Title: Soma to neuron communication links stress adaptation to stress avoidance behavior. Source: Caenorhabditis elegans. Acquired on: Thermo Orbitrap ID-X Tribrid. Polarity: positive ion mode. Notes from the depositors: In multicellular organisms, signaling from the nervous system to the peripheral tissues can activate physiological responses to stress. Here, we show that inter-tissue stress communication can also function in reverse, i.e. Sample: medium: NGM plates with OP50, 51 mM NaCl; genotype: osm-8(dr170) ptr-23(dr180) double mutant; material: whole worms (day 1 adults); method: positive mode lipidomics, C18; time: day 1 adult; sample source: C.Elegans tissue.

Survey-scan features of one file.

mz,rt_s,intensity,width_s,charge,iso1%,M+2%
289.092,37,2.7e5,11,-,-,-
434.245,39,1.9e6,6,-,-,-
308.134,39,1.7e6,6,-,-,-
488.300,39,1.4e6,6,-,-,-
298.097,39,1.4e6,6,1,15,-
388.254,39,1.4e6,6,-,-,-
344.228,39,1.3e6,8,-,-,-
397.201,39,1.3e6,6,1,25,-
574.286,39,1.2e6,6,-,-,-
291.107,39,1.2e6,6,-,-,-
300.202,39,1.1e6,6,-,-,-
459.257,39,1.1e6,5,-,-,-
476.306,39,1.1e6,6,-,-,-
327.201,39,8.5e5,6,-,-,-
415.226,39,7.6e5,5,-,-,-
520.332,39,6.5e5,6,-,-,-
284.160,39,6.2e5,6,-,-,-
257.197,39,6.0e5,11,-,-,-
818.359,39,5.8e5,6,-,-,-
413.217,39,5.6e5,6,-,-,-
564.359,39,4.8e5,6,-,-,-
467.250,39,4.7e5,6,-,-,-
253.180,39,4.5e5,8,-,-,-
352.160,39,4.3e5,14,-,-,-
304.187,39,3.3e5,6,-,-,-
284.207,39,3.1e5,12,-,-,-
490.265,39,3.1e5,9,-,-,-
608.385,39,3.0e5,8,-,-,-
282.097,39,2.5e5,17,-,-,-
323.184,39,2.3e5,21,-,-,-
293.211,39,2.0e5,5,-,-,-
265.143,39,1.9e5,23,-,-,-
371.228,39,1.8e5,12,-,-,-
317.255,39,1.8e5,8,-,-,-
265.180,39,1.6e5,8,-,-,-
416.227,40,1.9e6,6,1,30,-
331.270,40,5.5e5,5,-,-,-
486.338,40,3.0e5,6,-,-,-
446.238,40,2.9e5,11,-,-,-
562.321,40,2.4e5,11,-,-,-
436.290,40,2.0e5,8,-,-,-
346.259,40,1.9e5,27,-,-,-
616.384,42,1.9e6,5,-,-,-
302.196,42,1.1e6,8,1,17,-
541.327,42,9.1e5,6,-,-,-
349.183,42,8.2e5,8,-,-,-
477.380,42,6.9e5,6,-,-,-
501.295,42,6.5e5,5,1,36,-
255.243,42,5.6e5,6,-,-,-
350.181,42,5.5e5,9,-,-,-
356.270,42,5.2e5,6,-,-,-
257.222,42,5.0e5,9,-,-,-
393.209,42,4.6e5,8,-,-,-
255.207,42,3.7e5,11,-,-,-
284.233,42,3.4e5,5,-,-,-
481.262,42,3.0e5,6,-,-,-
254.248,42,1.8e5,12,-,-,-
286.201,43,1.9e6,6,-,-,-
305.157,43,1.8e6,8,-,-,-
514.316,43,1.6e6,9,1,31,-
261.131,43,1.2e6,6,-,-,-
267.243,43,1.2e6,8,-,-,-
518.311,43,1.1e6,6,-,-,-
271.238,43,5.7e5,9,-,-,-
519.196,43,5.3e5,5,-,-,-
262.238,43,4.7e5,6,-,-,-
453.209,43,4.6e5,11,-,-,-
314.196,43,4.5e5,11,-,-,-
269.222,43,3.9e5,12,-,-,-
309.168,43,2.3e5,23,-,-,-
273.217,43,2.1e5,14,-,-,-
293.173,43,2.0e5,29,-,-,-
269.138,43,1.7e5,30,-,-,-
280.163,45,1.9e6,6,-,-,-
268.106,45,9.9e5,8,-,-,-
321.131,45,8.6e5,6,-,-,-
277.105,45,5.8e5,9,-,-,-
305.201,45,5.7e5,8,-,-,-
666.336,45,4.7e5,8,-,-,-
306.142,45,4.5e5,8,-,-,-
353.145,45,2.8e5,8,-,-,-
496.349,45,1.9e5,8,-,-,-
279.158,45,1.9e5,15,-,-,-
585.374,46,1.5e6,6,1,31,-
272.258,46,1.2e6,6,-,-,-
314.232,46,1.2e6,8,-,-,-
329.063,46,9.9e5,6,-,-,-
272.196,46,7.9e5,6,-,-,-
354.167,46,7.4e5,6,-,-,-
482.236,46,5.6e5,8,-,-,-
382.220,46,5.2e5,6,-,-,-
258.243,46,4.9e5,9,-,-,-
265.196,46,4.8e5,8,-,-,-
295.152,46,3.9e5,6,-,-,-
258.170,46,3.6e5,12,-,-,-
253.227,46,3.5e5,9,-,-,-
251.212,46,3.0e5,5,-,-,-
256.184,46,2.5e5,6,-,-,-
261.110,46,2.2e5,6,-,-,-
343.130,46,2.1e5,11,-,-,-
297.253,46,2.1e5,12,-,-,-
281.222,46,1.9e5,14,-,-,-
295.238,46,1.9e5,8,-,-,-
251.126,46,1.8e5,18,-,-,-
401.158,46,1.7e5,8,-,-,-
529.384,48,1.5e6,9,-,-,-
308.134,48,1.5e6,6,-,-,-
260.222,48,1.3e6,8,-,-,-
300.217,48,1.1e6,6,-,-,-
317.210,48,1.1e6,6,-,-,-
284.185,48,1.0e6,11,-,-,-
291.107,48,9.5e5,6,-,-,-
724.510,48,7.8e5,8,-,-,-
278.185,48,7.8e5,9,-,-,-
270.242,48,7.8e5,8,-,-,-
256.191,48,7.4e5,12,-,-,-
267.156,48,7.0e5,6,-,-,-
386.290,48,6.4e5,8,-,-,-
298.201,48,5.8e5,11,-,-,-
315.204,48,4.1e5,8,-,-,-
602.369,48,4.1e5,11,-,-,-
504.280,48,3.4e5,18,-,-,-
285.254,48,3.0e5,9,-,-,-
284.258,48,2.9e5,11,-,-,-
281.259,48,2.8e5,8,-,-,-
302.269,48,2.6e5,17,-,-,-
283.238,48,2.5e5,14,-,-,-
427.186,48,2.3e5,9,-,-,-
257.186,48,2.1e5,17,-,-,-
255.170,48,1.9e5,12,-,-,-
267.207,48,1.6e5,9,-,-,-
393.249,49,1.8e6,9,-,-,-
629.400,49,1.6e6,6,1,35,-
643.416,49,1.5e6,11,-,-,-
594.306,49,1.3e6,6,-,-,-
258.206,49,1.1e6,11,1,23,-
362.254,49,9.3e5,5,-,-,-
326.305,49,8.8e5,8,-,-,-
256.227,49,5.9e5,14,-,-,-
289.141,49,5.5e5,9,-,-,-
372.274,49,5.1e5,6,-,-,-
259.201,49,3.6e5,8,-,-,-
342.227,49,3.3e5,11,-,-,-
297.142,49,2.8e5,12,-,-,-
330.191,49,2.5e5,8,-,-,-
266.175,49,2.2e5,9,-,-,-
282.170,49,1.9e5,8,-,-,-
252.217,51,1.3e6,8,-,-,-
268.212,51,6.4e5,6,-,-,-
456.793,51,5.5e5,9,2,75,-
322.212,51,5.1e5,8,-,-,-
302.232,51,4.8e5,11,-,-,-
266.211,51,3.3e5,8,-,-,-
254.211,51,3.0e5,21,-,-,-
290.196,51,2.9e5,14,-,-,-
288.217,51,2.7e5,17,-,-,-
412.767,51,2.7e5,6,-,-,-
276.181,51,1.9e5,18,-,-,-
358.295,51,1.9e5,15,-,-,-
661.348,53,1.7e6,6,1,38,-
597.296,53,1.6e6,6,-,-,-
347.248,53,1.1e6,9,1,26,-
593.268,53,7.2e5,6,-,-,-
406.785,53,7.1e5,12,2,43,-
255.159,53,6.0e5,17,-,-,-
256.209,53,5.0e5,8,-,-,-
372.220,53,4.4e5,8,-,-,-
402.285,53,4.4e5,14,-,-,-
293.211,53,4.0e5,21,-,-,-
286.237,53,3.8e5,24,-,-,-
332.243,53,2.8e5,15,-,-,-
284.222,53,2.4e5,20,-,-,-
271.154,53,2.1e5,14,-,-,-
448.233,53,2.0e5,6,-,-,-
283.201,53,1.6e5,15,-,-,-
743.432,54,8.9e5,9,1,33,-
330.200,54,7.3e5,9,-,-,-
328.248,54,7.0e5,9,-,-,-
250.118,54,6.8e5,8,-,-,-
361.264,54,5.0e5,11,-,-,-
812.563,54,4.3e5,11,-,-,-
306.206,54,3.5e5,14,-,-,-
313.264,54,3.5e5,8,-,-,-
409.281,54,3.3e5,9,-,-,-
274.201,54,2.5e5,26,-,-,-
318.264,54,2.5e5,24,-,-,-
289.248,54,2.4e5,6,-,-,-
423.322,54,2.3e5,8,-,-,-
314.269,54,2.1e5,26,-,-,-
460.289,54,2.0e5,6,-,-,-
394.243,54,2.0e5,14,-,-,-
268.190,54,1.8e5,24,-,-,-
326.232,54,1.8e5,11,-,-,-
280.190,54,1.7e5,14,-,-,-
511.410,56,1.5e6,8,1,33,-
499.374,56,7.4e5,11,1,29,-
272.222,56,5.8e5,17,-,-,-
328.212,56,5.1e5,8,-,-,-
250.180,56,4.8e5,8,-,-,-
264.196,56,3.8e5,17,-,-,-
316.248,56,3.7e5,17,-,-,-
256.850,56,3.7e5,8,-,-,-
271.190,56,3.6e5,23,-,-,-
341.232,56,2.0e5,6,-,-,-
252.196,56,1.8e5,15,-,-,-
360.274,56,1.8e5,9,-,-,-
306.191,56,1.8e5,12,-,-,-
316.238,57,1.2e6,8,-,-,-
434.780,57,1.2e6,9,2,49,-
730.442,57,7.1e5,8,-,-,-
598.373,57,6.2e5,8,-,-,-
868.552,57,4.7e5,8,-,-,-
279.195,57,3.6e5,30,-,-,-
265.180,57,3.0e5,34,-,-,-
261.109,57,2.6e5,6,-,-,-
462.242,59,8.6e5,12,1,32,-
288.253,59,6.5e5,11,-,-,-
698.389,59,5.4e5,14,1,33,-
621.372,59,5.4e5,9,1,37,-
515.395,59,4.9e5,5,-,-,-
262.201,59,4.6e5,8,-,-,-
297.206,59,4.0e5,34,-,-,-
325.237,59,3.9e5,49,-,-,-
359.206,59,3.5e5,12,-,-,-
300.253,59,3.3e5,30,-,-,-
279.093,59,3.2e5,8,-,-,-
253.143,59,2.9e5,14,-,-,-
281.174,59,2.4e5,38,-,-,-
428.227,59,2.3e5,8,-,-,-
416.264,59,2.2e5,8,-,-,-
334.222,59,2.2e5,15,-,-,-
350.181,59,1.6e5,8,-,-,-
503.311,60,1.4e6,15,1,41,-
574.285,60,1.4e6,8,1,27,-
368.352,60,1.3e6,6,-,-,-
255.195,60,1.1e6,15,-,-,-
352.233,60,6.5e5,9,-,-,-
267.195,60,5.4e5,14,-,-,-
440.211,60,4.2e5,9,-,-,-
467.250,60,3.9e5,11,-,-,-
267.159,60,2.9e5,347,-,-,-
251.164,60,2.8e5,20,-,-,-
406.244,60,2.8e5,14,-,-,-
327.216,60,2.3e5,21,-,-,-
954.497,60,2.1e5,14,-,-,-
398.326,60,1.9e5,15,-,-,-
344.279,60,1.8e5,15,-,-,-
446.275,60,1.7e5,12,-,-,-
701.379,62,1.7e6,9,1,48,-
328.284,62,5.0e5,8,-,-,-
419.301,62,3.8e5,9,-,-,-
344.243,62,3.8e5,12,-,-,-
330.264,62,3.3e5,14,-,-,-
299.185,62,3.3e5,9,-,-,-
257.175,62,2.7e5,18,-,-,-
387.179,62,2.5e5,9,-,-,-
436.253,62,2.4e5,12,-,-,-
432.211,62,2.2e5,6,-,-,-
257.138,62,1.9e5,15,-,-,-
350.217,62,1.8e5,9,-,-,-
572.357,62,1.8e5,12,-,-,-
402.248,62,1.7e5,15,-,-,-
419.774,63,1.4e6,11,2,46,-
452.225,63,1.2e6,9,-,-,-
838.541,63,1.0e6,11,1,42,-
324.326,63,4.4e5,6,-,-,-
366.248,63,4.1e5,9,-,-,-
311.221,63,3.5e5,20,-,-,-
699.406,63,2.4e5,12,-,-,-
450.269,63,2.2e5,11,-,-,-
384.275,63,2.1e5,14,-,-,-
463.364,65,1.9e6,9,1,31,-
467.348,65,1.2e6,6,-,-,-
277.143,65,1.1e6,11,1,22,-
398.241,65,7.9e5,9,-,-,-
266.150,65,5.9e5,11,-,-,-
434.312,65,5.6e5,11,-,-,-
453.209,65,5.1e5,14,-,-,-
527.369,65,3.9e5,11,-,-,-
259.123,65,3.9e5,5,-,-,-
323.221,65,3.4e5,12,-,-,-
339.253,65,3.3e5,62,-,-,-
390.212,65,3.0e5,11,-,-,-
301.164,65,2.9e5,6,-,-,-
317.136,65,2.5e5,11,-,-,-
299.221,65,2.4e5,15,-,-,-
285.206,65,2.3e5,18,-,-,-
477.380,66,1.2e6,11,1,32,-
289.191,66,8.2e5,12,-,-,-
463.801,66,6.1e5,9,-,-,-
633.299,66,5.8e5,8,-,-,-
501.295,66,4.9e5,21,-,-,-
374.262,66,4.4e5,6,-,-,-
520.275,66,4.1e5,11,-,-,-
299.121,66,4.1e5,6,-,-,-
533.147,66,3.2e5,18,-,-,-
504.348,68,1.5e6,14,2,53,-
340.248,68,1.0e6,6,-,-,-
269.211,68,5.5e5,18,-,-,-
818.359,68,5.3e5,9,-,-,-
502.264,68,4.7e5,17,-,-,-
926.594,68,3.5e5,12,-,-,-
415.438,68,3.4e5,11,-,-,-
431.206,68,3.4e5,18,-,-,-
434.274,68,1.7e5,17,-,-,-
432.218,69,1.9e6,12,-,-,-
545.322,69,9.4e5,18,1,48,-
416.196,69,7.4e5,15,-,-,-
703.395,69,6.9e5,12,-,-,-
415.240,69,6.0e5,12,-,-,-
297.133,69,5.5e5,14,-,-,-
415.174,69,5.2e5,11,-,-,-
415.253,69,3.4e5,17,-,-,-
507.220,69,2.7e5,11,-,-,-
320.207,69,2.6e5,21,-,-,-
432.199,69,2.5e5,8,-,-,-
269.175,71,5.7e5,32,-,-,-
263.128,71,4.0e5,12,-,-,-
319.147,71,3.7e5,12,-,-,-
513.180,71,2.6e5,14,-,-,-
672.351,71,2.5e5,18,-,-,-
507.281,72,1.4e6,8,-,-,-
664.322,72,1.0e6,8,-,-,-
277.107,72,8.9e5,14,-,-,-
279.122,72,8.2e5,12,-,-,-
435.198,72,7.1e5,6,-,-,-
531.152,72,6.3e5,18,1,39,-
341.196,72,5.7e5,14,-,-,-
446.238,72,4.8e5,12,-,-,-
472.269,72,4.8e5,15,-,-,-
414.983,72,4.0e5,12,-,-,-
548.374,72,3.4e5,26,-,-,-
476.264,72,3.0e5,14,-,-,-
290.211,72,3.0e5,17,-,-,-
408.223,72,2.6e5,187,-,-,-
365.268,72,2.6e5,21,-,-,-
912.578,72,2.5e5,18,-,-,-
400.269,72,2.3e5,34,-,-,-
446.253,74,1.7e6,17,1,40,106
530.344,74,7.9e5,9,-,-,-
268.227,74,6.3e5,11,-,-,-
343.295,74,5.9e5,8,-,-,-
486.285,74,4.3e5,12,-,-,-
286.201,74,3.2e5,14,-,-,-
353.268,74,2.5e5,91,-,-,-
367.247,74,2.4e5,14,-,-,-
334.237,75,8.2e5,6,-,-,-
757.447,75,6.2e5,11,-,-,-
297.242,75,5.1e5,59,-,-,-
293.247,75,3.1e5,21,-,-,-
741.410,75,2.5e5,6,-,-,-
598.884,77,2.6e5,12,-,-,-
397.798,77,2.3e5,15,-,-,-
291.232,77,1.6e5,29,-,-,-
283.190,78,5.7e5,17,-,-,-
283.227,78,5.1e5,26,-,-,-
548.875,78,4.1e5,18,-,-,-
279.232,78,3.0e5,108,-,-,-
254.211,78,2.5e5,14,-,-,-
295.190,78,2.3e5,115,-,-,-
441.279,78,2.3e5,6,-,-,-
311.222,78,2.3e5,30,-,-,-
438.261,78,2.0e5,6,-,-,-
344.243,78,2.0e5,30,-,-,-
281.110,78,1.9e5,14,-,-,-
377.305,78,1.9e5,15,-,-,-
327.253,78,1.6e5,46,-,-,-
337.237,78,1.6e5,53,-,-,-
387.193,80,1.6e6,8,1,27,-
307.227,80,5.8e5,14,-,-,-
513.809,80,4.7e5,17,1,28,-
281.211,80,4.6e5,44,-,-,-
327.206,80,4.2e5,15,-,-,-
295.227,80,3.9e5,82,-,-,-
321.242,80,3.8e5,20,-,-,-
384.311,80,3.7e5,21,-,-,-
289.216,80,3.0e5,11,-,-,-
309.206,80,2.0e5,53,-,-,-
251.164,80,1.7e5,118,-,-,-
372.274,80,1.7e5,76,-,-,-
261.185,80,1.6e5,9,-,-,-
743.432,81,7.1e5,8,1,43,-
641.437,81,5.0e5,9,1,37,-
370.295,81,4.6e5,12,-,-,-
265.216,81,3.9e5,20,-,-,-
504.280,81,3.1e5,9,-,-,-
1026.610,81,2.3e5,21,1,64,-
311.185,81,2.2e5,117,-,-,-
724.412,81,1.7e5,8,-,-,-
430.270,83,3.6e5,12,1,26,-
611.390,83,2.9e5,9,-,-,-
474.249,83,2.2e5,12,-,-,-
359.179,85,3.2e5,15,1,25,-
274.165,85,3.1e5,328,-,-,-
358.295,85,2.8e5,15,-,-,-
546.269,85,2.3e5,14,-,-,-
502.279,85,2.3e5,12,1,51,-
372.238,85,2.3e5,15,-,-,-
360.202,85,2.2e5,316,-,-,-
426.321,85,2.2e5,12,-,-,-
